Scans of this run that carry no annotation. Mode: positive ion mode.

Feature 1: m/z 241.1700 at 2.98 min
239.144 21
226.177 27
223.081 20
215.984 19
209.116 24
207.104 19
207.075 22
206.085 27
204.002 20
198.991 21
197.187 22
184.136 24
184.067 22
183.140 39
181.976 24
180.983 100
168.102 19
165.140 20
163.075 33
162.975 76
160.998 23
159.974 30
143.075 22
140.142 54
139.042 21
123.118 23
111.051 20
109.107 20

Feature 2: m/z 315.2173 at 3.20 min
313.212 100
313.145 24
299.202 47
297.171 25
295.181 29
290.125 24
283.180 41
276.340 24
274.128 26
273.894 27
271.200 26
270.103 25
262.865 25
261.897 27
257.198 31
243.171 31
241.885 23
237.139 39
234.163 23
226.887 27
224.901 30
209.162 24
179.962 29
168.993 24
167.100 39
161.000 28
104.997 23
97.073 25

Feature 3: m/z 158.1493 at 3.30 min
147.080 72
142.962 55
141.962 46
136.996 47
134.977 67
128.075 55
116.978 91
115.968 55
113.960 53
112.075 50
104.013 55
102.093 100
102.005 64

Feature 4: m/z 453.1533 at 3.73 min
451.204 67
434.233 100
405.913 67
375.942 48
373.165 48
371.847 52
370.950 70
347.224 52
335.138 84
317.934 58
313.102 63
307.870 55
289.034 59
281.084 51
261.096 56
259.071 67
205.908 51
192.936 52

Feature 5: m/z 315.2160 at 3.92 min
313.209 100
313.173 38
303.961 29
299.202 25
299.091 21
293.951 20
288.906 25
280.018 25
275.160 24
260.996 25
249.149 25
240.164 19
239.162 13
238.173 22
219.124 34
215.051 28
196.140 23
188.883 29
183.992 19
179.962 24
175.081 19
169.099 24
160.130 23
158.147 30
139.072 29
116.110 26
107.034 21

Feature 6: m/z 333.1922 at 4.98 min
331.193 11
315.190 12
313.175 16
308.006 8
291.123 9
288.203 10
287.159 55
282.184 9
275.196 9
275.164 7
273.146 8
247.129 29
245.149 7
235.126 7
229.077 22
227.136 7
208.102 7
207.099 100
206.130 18
201.169 7
200.081 9
175.869 7
174.076 8
173.094 15
166.103 7
157.018 7
145.100 7
143.981 9

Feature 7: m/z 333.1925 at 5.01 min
331.181 6
331.132 7
316.230 7
315.195 24
314.185 9
313.282 9
309.150 7
287.160 34
286.149 6
275.197 6
275.164 8
261.109 6
256.180 6
247.132 13
236.152 7
229.079 19
217.082 10
214.921 6
208.100 12
207.099 100
206.128 19
204.115 12
195.102 9
173.091 7
172.097 7
147.008 6
127.080 6
109.103 8

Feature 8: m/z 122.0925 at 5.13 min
120.011 47
107.074 100
94.061 39

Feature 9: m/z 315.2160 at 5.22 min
313.210 59
313.162 66
299.201 100
277.944 66
276.039 56
275.183 74
275.144 93
258.274 71
248.900 66
229.075 66
221.923 59
218.198 72
213.046 72
199.153 71
185.128 62
185.095 63
179.968 59
175.110 82
169.100 69
167.087 54
149.134 66
143.091 84
139.120 59
132.086 66
123.115 66
121.061 60
119.092 79
95.083 78

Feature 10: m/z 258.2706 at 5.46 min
256.301 67
256.260 51
254.943 48
250.920 57
241.038 51
240.268 100
239.989 66
219.104 53
218.121 66
207.046 52
205.032 54
198.923 53
189.078 94
187.085 55
182.032 48
181.053 49
177.133 47
175.155 57
165.161 49
162.093 72
160.985 51
155.084 60
153.129 58
149.134 77
147.114 51
127.149 48
105.071 53
95.085 58

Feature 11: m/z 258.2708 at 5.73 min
256.300 100
256.270 16
256.120 9
250.983 9
243.215 9
239.145 9
225.980 11
217.123 8
207.173 22
194.941 9
193.892 9
189.163 10
189.083 10
187.947 9
183.019 9
182.143 9
181.080 10
179.067 13
174.978 12
164.152 10
163.078 13
147.119 13
133.102 11
131.002 10
121.106 10
119.088 11

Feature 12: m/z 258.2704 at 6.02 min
256.302 100
256.259 11
254.933 8
239.157 10
236.989 8
219.945 7
219.137 9
216.039 10
208.179 10
203.076 7
200.927 8
190.927 7
180.981 8
179.962 8
173.135 6
167.955 8
143.032 8
103.075 7
94.981 8

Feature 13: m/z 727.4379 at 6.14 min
725.141 83
723.505 60
689.679 79
668.241 94
659.151 83
641.348 52
594.836 83
592.334 90
586.777 75
576.038 100
553.067 67
524.990 73
479.939 67
441.292 73
376.186 90
360.926 79
358.933 87
266.199 73
265.965 67
264.931 90
247.213 94
242.916 69
220.937 75
137.066 85
98.034 87

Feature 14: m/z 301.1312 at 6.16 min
299.169 41
299.147 39
283.176 47
267.210 65
261.055 45
259.292 51
256.981 39
255.209 67
245.079 100
236.910 39
227.140 42
220.929 42
212.927 43
201.170 42
201.127 61
199.106 42
184.120 48
183.120 46
177.096 41
175.143 73
163.149 45
149.095 38
145.099 40
143.090 75
136.057 44
133.099 52
131.089 41
129.071 82

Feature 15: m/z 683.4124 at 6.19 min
679.496 51
652.292 40
641.984 41
617.330 49
573.810 55
560.883 44
558.285 49
515.263 52
466.923 55
461.768 43
438.262 63
419.222 43
419.180 46
386.195 40
381.205 41
371.206 39
364.208 47
312.212 39
301.185 47
283.151 39
271.879 43
269.953 46
259.113 83
226.950 53
224.099 43
169.087 41
158.964 41
129.990 100

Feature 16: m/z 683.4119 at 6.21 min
681.211 48
666.919 64
610.760 61
600.953 53
572.080 46
557.282 44
521.766 47
508.163 43
502.878 52
497.857 52
478.847 45
477.192 43
449.246 44
396.934 57
387.929 51
360.261 40
352.264 41
347.248 51
336.991 45
301.140 48
287.143 47
276.919 43
263.120 41
226.956 100
223.069 46
213.112 43
200.101 64
133.081 44

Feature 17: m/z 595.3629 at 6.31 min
593.375 100
591.012 71
579.294 95
575.406 97
556.901 68
527.175 64
522.061 64
519.141 74
510.264 81
509.273 68
469.250 76
442.032 84
429.230 73
407.912 84
396.204 73
357.065 76
337.883 68
331.167 71
281.993 68
262.094 87
247.169 63
243.115 63
214.110 74
213.107 79
208.070 73
192.136 63
158.964 64
155.069 84

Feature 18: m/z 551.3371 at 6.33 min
547.533 61
535.377 61
495.820 57
490.856 61
488.144 63
465.244 100
435.819 97
433.678 76
425.219 67
419.179 66
411.921 67
405.243 58
363.194 60
342.843 57
335.221 64
331.214 70
329.839 69
324.895 61
249.116 63
215.091 75
214.110 57
200.102 61
186.087 58
183.094 58
177.162 61
171.060 55
149.083 73
139.068 72

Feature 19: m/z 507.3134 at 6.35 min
505.314 49
470.814 68
441.267 57
423.232 53
421.273 62
421.214 100
418.748 75
417.231 60
406.913 69
381.181 57
371.967 56
356.900 60
328.396 65
303.153 57
259.132 61
243.119 93
226.947 58
218.954 49
200.101 57
172.066 58
171.061 53
158.966 69
156.071 48
155.066 52
146.104 52
142.059 53
133.983 58
133.083 61

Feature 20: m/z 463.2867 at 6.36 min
460.272 78
451.235 73
449.242 60
445.130 60
419.180 88
390.214 90
387.181 63
380.168 80
378.196 60
377.186 78
375.815 73
365.124 70
355.292 65
292.153 63
272.897 82
259.901 60
254.152 100
243.122 63
232.137 85
216.215 83
215.086 68
199.097 68
186.088 92
171.062 75
165.089 72
156.074 60
155.079 80
95.050 82

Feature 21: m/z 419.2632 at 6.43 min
417.291 100
416.754 73
398.203 67
385.225 60
375.186 64
363.259 83
363.192 56
358.179 59
358.152 67
355.213 79
354.197 78
350.890 70
349.185 62
335.174 75
332.037 89
307.873 67
293.999 75
293.134 54
291.214 59
288.916 79
268.705 59
262.923 64
229.078 75
220.934 70
210.907 60
209.148 76
203.019 60
177.112 71

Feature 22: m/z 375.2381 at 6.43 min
373.292 100
373.263 37
373.224 26
373.146 36
372.719 53
372.291 29
313.207 32
307.165 36
295.872 39
295.228 35
295.184 35
289.146 34
258.184 38
241.919 43
237.872 35
226.947 44
172.125 51
166.093 54
151.094 35
148.081 53

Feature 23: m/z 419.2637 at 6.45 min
417.158 82
414.154 47
411.054 47
404.347 47
402.696 55
397.218 69
382.897 87
375.109 60
366.357 53
361.176 55
357.197 60
352.047 48
350.884 40
336.243 64
333.164 39
300.919 99
295.160 77
293.132 100
275.249 45
272.158 58
239.151 52
218.913 45
201.090 48
155.066 45
149.020 49
147.087 45
127.051 53
121.064 45

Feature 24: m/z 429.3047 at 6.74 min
427.242 19
415.239 37
408.343 22
386.919 33
356.994 25
355.930 27
347.974 29
345.232 31
341.875 26
340.879 23
324.928 23
301.147 22
273.177 31
269.139 28
251.087 28
227.959 22
226.948 100
216.921 21
192.782 25
180.088 31
133.092 32

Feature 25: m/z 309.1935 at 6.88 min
307.231 63
306.370 54
297.881 72
297.111 65
291.934 100
265.082 63
261.228 71
251.162 74
251.080 54
248.011 77
243.205 60
242.910 55
237.093 69
226.956 58
222.947 54
221.155 89
207.135 60
201.083 74
186.074 66
178.962 80
157.999 86
150.030 78
140.959 66
138.105 78
133.980 71
123.122 63

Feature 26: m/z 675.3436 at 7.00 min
671.465 7
661.446 8
639.917 9
634.842 7
596.103 7
586.309 7
545.942 9
541.070 9
518.946 8
487.089 8
479.904 7
474.924 8
469.920 7
455.884 8
452.944 9
395.919 7
387.807 7
363.874 8
351.184 15
350.257 9
350.185 11
349.228 12
349.176 100
345.243 9
345.213 7
265.967 8
227.956 8
216.101 10

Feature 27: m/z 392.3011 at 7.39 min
390.259 24
390.199 26
389.274 18
370.694 25
347.320 18
347.154 22
333.065 18
325.058 21
319.246 18
316.273 17
304.256 20
303.129 29
285.053 17
271.082 17
267.103 17
260.242 21
251.178 30
250.179 31
240.195 19
236.157 25
222.183 28
221.231 19
221.172 100
220.170 33
192.100 22
150.091 18
149.025 17
97.975 18

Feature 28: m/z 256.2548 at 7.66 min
254.168 55
239.145 100
213.921 49
200.205 60
189.160 50
135.116 52
109.103 62
102.095 61

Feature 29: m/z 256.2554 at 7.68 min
254.256 100
237.194 79
235.221 71
231.960 81
231.933 62
214.925 93
195.911 79
190.091 65
158.931 74
156.007 60
137.134 74
127.075 86
119.086 65
111.129 62
110.086 65
107.082 72
102.089 86
100.078 88
87.966 84

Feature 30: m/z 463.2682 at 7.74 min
461.295 34
461.229 100
444.253 49
403.311 47
392.876 52
375.183 49
350.887 70
330.219 47
323.151 55
270.309 56
251.055 64
245.062 58
226.049 52
223.063 51
192.939 53
166.098 55
157.083 64
128.951 88

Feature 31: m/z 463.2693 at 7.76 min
463.275 96
461.255 69
451.244 100
445.176 73
443.314 73
424.744 65
397.303 64
397.180 87
384.894 95
336.849 82
327.941 95
327.887 96
325.362 76
297.078 73
285.116 73
239.859 64
233.126 75
215.128 78
207.036 69
194.918 64
123.076 73

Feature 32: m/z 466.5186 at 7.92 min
464.288 37
463.793 46
463.303 100
463.286 51
463.272 44
446.374 41
427.316 44
425.224 36
423.904 41
397.224 49
385.222 38
354.876 37
343.061 39
331.947 37
330.885 35
327.935 28
269.217 52
260.894 51
258.885 56
247.098 35
244.287 38
231.083 36
226.067 40
215.104 53
140.143 38
140.070 42

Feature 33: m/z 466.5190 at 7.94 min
464.286 100
464.255 40
463.770 86
463.273 79
462.268 37
449.204 29
449.157 36
392.348 33
383.193 31
375.846 29
374.246 43
358.356 36
330.910 36
305.862 30
300.988 47
299.953 48
299.229 31
286.789 43
275.983 35
265.962 29
242.286 39
240.272 29
229.000 29
223.170 37
124.038 31

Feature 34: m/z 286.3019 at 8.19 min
284.339 23
284.299 34
284.187 28
275.742 41
271.181 28
268.300 54
261.250 28
245.234 37
244.166 30
243.232 55
220.935 100
173.135 37
165.143 27
162.139 34
155.188 34
145.175 39
144.098 31
128.963 29
90.981 29

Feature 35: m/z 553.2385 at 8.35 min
551.353 100
550.617 13
549.366 16
539.516 15
463.282 15
420.196 19
419.178 21
418.870 13
385.229 16
218.954 14
177.117 14

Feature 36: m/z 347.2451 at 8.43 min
345.224 43
345.151 100
345.094 52
317.236 52
306.276 97
285.214 61
277.950 65
233.932 55
233.162 59
213.014 73
158.122 48
141.023 55
133.086 48

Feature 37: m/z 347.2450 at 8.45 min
345.150 93
345.079 93
343.776 69
329.276 86
328.204 84
326.145 89
306.043 100
286.064 98
281.906 75
281.255 78
263.003 65
224.149 64
185.130 80
106.099 71

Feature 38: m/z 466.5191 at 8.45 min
464.298 42
463.306 100
425.847 42
369.789 55
334.201 41
330.936 54
329.941 43
328.936 62
317.853 38
262.923 55
242.281 38
225.017 38
194.160 46
179.909 44

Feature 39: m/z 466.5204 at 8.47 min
464.791 53
464.454 31
464.296 57
463.298 60
463.271 100
451.382 36
438.478 31
435.757 31
435.233 35
377.191 31
372.312 34
348.170 32
333.918 35
330.903 32
327.928 38
319.232 53
301.101 32
298.916 35
270.973 35
259.943 36
242.289 47
242.024 32
226.951 35
221.141 33
211.066 36
193.127 32
172.057 31
134.091 33

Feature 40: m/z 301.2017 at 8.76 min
299.186 34
299.075 27
283.174 30
277.277 39
275.259 36
265.187 27
262.855 30
259.255 34
258.253 68
257.249 100
255.054 28
252.888 27
245.230 47
244.010 33
240.236 69
209.963 28
186.987 32
184.890 37
166.173 55
163.976 27
145.127 29
129.988 32
111.118 31
109.101 46
103.075 31
101.056 27
96.085 42
95.089 35

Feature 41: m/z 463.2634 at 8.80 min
461.163 76
447.792 74
442.824 90
396.930 86
393.208 79
390.226 100
339.316 67
336.210 78
133.090 71

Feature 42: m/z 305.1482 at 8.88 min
303.156 100
303.132 36
303.094 47
259.096 47
241.925 51
238.907 81
208.946 51
165.127 54
140.161 77

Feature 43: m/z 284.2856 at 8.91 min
282.285 61
268.956 81
265.261 100
264.261 52
261.145 60
260.033 49
244.169 58
242.065 53
236.043 56
230.227 54
220.027 53
206.205 57
202.872 51
196.176 56
189.007 70
181.158 48
170.035 51
149.132 58
148.869 46
139.108 52
132.013 61
127.145 51
123.080 52
116.108 61
102.091 94
97.095 52
70.882 63

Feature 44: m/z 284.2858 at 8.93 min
282.110 59
265.222 73
260.084 87
248.241 57
240.266 56
227.142 64
211.246 56
200.019 59
190.245 57
184.211 59
167.149 57
165.163 64
158.157 64
144.138 78
121.101 86
121.062 67
103.105 59
102.092 83
100.076 64
77.091 84
69.026 100
63.930 59

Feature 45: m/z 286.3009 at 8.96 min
284.296 100
284.217 7
283.925 7
268.301 5
245.892 6
245.087 5
224.922 6
222.900 5
220.935 8
215.052 7
209.188 5
198.093 8
149.850 5
139.049 8
128.119 6
117.111 6
102.090 6

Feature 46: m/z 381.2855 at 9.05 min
379.299 49
379.199 39
350.186 55
347.269 39
339.209 39
337.825 37
336.936 45
270.312 37
250.923 38
239.243 35
164.974 64
109.102 100

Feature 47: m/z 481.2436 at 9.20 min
479.323 100
479.249 56
479.211 35
479.163 56
478.662 38
478.157 35
441.286 28
438.495 36
427.826 40
421.326 46
411.726 51
328.929 42
273.216 37
226.941 35
216.935 52

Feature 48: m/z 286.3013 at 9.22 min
284.296 100
284.166 36
268.206 30
267.076 34
266.254 29
265.245 35
256.265 30
240.130 30
227.022 38
225.056 37
220.935 57
217.097 34
212.935 30
209.882 35
147.114 34
116.973 34
97.971 37

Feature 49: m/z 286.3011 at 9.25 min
284.345 20
284.295 100
269.299 19
243.889 24
242.908 22
240.232 21
220.932 19
178.168 25
158.964 29
144.105 45
117.070 33

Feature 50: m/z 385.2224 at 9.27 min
383.287 47
383.274 100
382.441 79
382.301 47
382.231 70
371.224 63
367.322 51
345.225 85
343.224 49
327.214 71
325.323 58
315.226 92
315.021 51
310.316 62
287.130 73
284.690 63
271.898 55
270.928 63
266.793 82
253.144 52
231.945 48
227.893 62
215.075 52
202.045 51
201.881 51
201.031 52
139.108 60
78.041 75

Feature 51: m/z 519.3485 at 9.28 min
517.381 82
507.849 36
499.430 46
498.461 39
485.282 43
464.311 51
459.273 36
450.229 55
386.868 48
379.920 38
349.162 40
270.316 100
259.116 41
245.065 37
242.275 39
226.956 45
133.086 35

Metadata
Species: Cyanobacteria
Mass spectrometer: maXis
Preparation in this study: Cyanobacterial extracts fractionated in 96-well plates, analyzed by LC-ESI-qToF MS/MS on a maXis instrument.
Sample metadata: method: LC-ESI-qToF MS/MS, maXis
Study: Cyanobacteria
